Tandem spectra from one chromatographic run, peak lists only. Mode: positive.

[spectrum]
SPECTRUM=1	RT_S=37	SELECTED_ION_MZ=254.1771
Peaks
97.0797  37 / 101.0763  45 / 120.0868  54 / 122.0967  83 / 123.1090  49 / 125.0701  197 / 126.0756  41 / 153.0690  45 / 154.0800  37 / 166.1350  38
167.1260  124 / 168.1245  81 / 194.1291  161 / 195.1126  1000 / 196.1167  229 / 206.0839  35

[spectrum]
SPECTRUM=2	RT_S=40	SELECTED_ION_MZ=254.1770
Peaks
98.0617  90 / 125.0698  306 / 154.0798  34 / 166.1348  50 / 167.1218  162 / 167.9388  31 / 168.1206  31 / 179.1382  42 / 194.1339  37 / 195.1133  1000
196.1167  117

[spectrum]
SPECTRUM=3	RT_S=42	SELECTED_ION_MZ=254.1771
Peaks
116.0698  35 / 125.0773  53 / 154.0719  31 / 167.1184  143 / 175.1037  32 / 194.1308  40 / 195.1143  1000 / 196.1218  131 / 238.1378  32

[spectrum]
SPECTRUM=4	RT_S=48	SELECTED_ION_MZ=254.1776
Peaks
70.0650  136 / 71.0701  49 / 98.0596  141 / 103.0592  42 / 108.0751  47 / 110.1256  68 / 112.0940  45 / 122.0993  50 / 125.0787  224 / 154.0803  61
167.1192  458 / 168.1284  64 / 176.0545  46 / 194.1290  119 / 195.1148  1000 / 196.1168  153 / 197.1225  45 / 237.1485  39

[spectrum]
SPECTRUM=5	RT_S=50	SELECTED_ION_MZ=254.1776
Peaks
70.0690  33 / 98.0587  54 / 122.1057  33 / 125.0722  77 / 133.9800  33 / 167.1212  105 / 195.1165  1000 / 196.1177  125

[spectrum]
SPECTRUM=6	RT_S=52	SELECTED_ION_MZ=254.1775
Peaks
57.9566  35 / 70.0602  45 / 98.0627  246 / 122.1006  37 / 125.0735  241 / 137.0462  32 / 151.0800  32 / 154.0757  46 / 160.0382  35 / 167.1163  278
176.1054  49 / 193.1004  53 / 194.1358  38 / 195.1118  1000 / 196.1195  151 / 202.0227  48 / 221.1160  43

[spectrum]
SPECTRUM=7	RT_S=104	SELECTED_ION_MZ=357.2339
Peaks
70.0686  137 / 84.0440  51 / 86.0963  96 / 115.0899  44 / 130.0526  157 / 141.1051  59 / 147.0791  418 / 148.0809  106 / 157.0689  41 / 197.1068  47
198.1282  37 / 205.0662  44 / 227.1081  264 / 244.1324  1000 / 245.1346  185 / 247.1441  37 / 317.0450  42 / 319.9456  40

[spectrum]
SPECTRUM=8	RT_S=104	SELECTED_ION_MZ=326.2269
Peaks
70.0664  124 / 86.0930  49 / 110.0656  63 / 116.0728  90 / 146.0308  59 / 183.1528  68 / 195.0799  59 / 203.1115  41 / 209.0589  43 / 211.1408  77
212.1668  49 / 213.1235  1000 / 214.1262  106 / 229.1493  65 / 234.0867  38 / 263.0868  50 / 286.0799  49

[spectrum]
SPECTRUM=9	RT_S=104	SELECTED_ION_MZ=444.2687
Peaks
71.0702  91 / 84.0415  88 / 140.0735  468 / 146.0616  148 / 169.1315  153 / 184.1021  174 / 185.0909  179 / 212.1081  213 / 213.0911  169 / 213.1225  99
213.1481  91 / 215.1405  1000 / 216.1391  190 / 230.1152  738 / 231.1121  94 / 244.1371  112 / 255.1051  94 / 408.2016  94

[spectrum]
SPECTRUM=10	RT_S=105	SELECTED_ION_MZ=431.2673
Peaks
70.0637  145 / 86.0966  130 / 146.0670  179 / 153.1003  84 / 185.0929  115 / 187.1470  145 / 188.0718  1000 / 189.0786  93 / 203.1061  108 / 205.0951  111
217.1199  931 / 218.1220  130 / 229.1203  91 / 299.1354  81 / 308.3329  98 / 310.1374  79 / 318.1664  152 / 332.1436  142

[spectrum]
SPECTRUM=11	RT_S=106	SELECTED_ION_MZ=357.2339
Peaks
70.0677  77 / 84.0467  69 / 86.0989  66 / 116.0751  65 / 130.0529  141 / 147.0782  319 / 148.0629  37 / 183.1477  53 / 198.1236  50 / 227.1061  167
244.1311  1000 / 245.1343  86

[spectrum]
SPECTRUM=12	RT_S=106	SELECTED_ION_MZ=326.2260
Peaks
70.0713  45 / 87.1013  34 / 98.0616  37 / 116.0739  151 / 138.0629  34 / 183.1527  84 / 184.1522  39 / 195.0806  40 / 200.0708  34 / 208.0555  32
213.1256  1000 / 214.1310  133 / 218.1219  50 / 223.0158  57 / 229.1492  32 / 266.1245  39 / 272.1053  34 / 293.1575  45

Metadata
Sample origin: Pseudomonas aeruginosa
Acquired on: microTOF LC
Study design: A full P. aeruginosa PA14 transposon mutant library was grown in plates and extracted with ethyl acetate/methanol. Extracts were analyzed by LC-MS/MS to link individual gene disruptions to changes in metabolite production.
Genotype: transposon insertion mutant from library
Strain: PA14
Extract: ethyl acetate/methanol
Data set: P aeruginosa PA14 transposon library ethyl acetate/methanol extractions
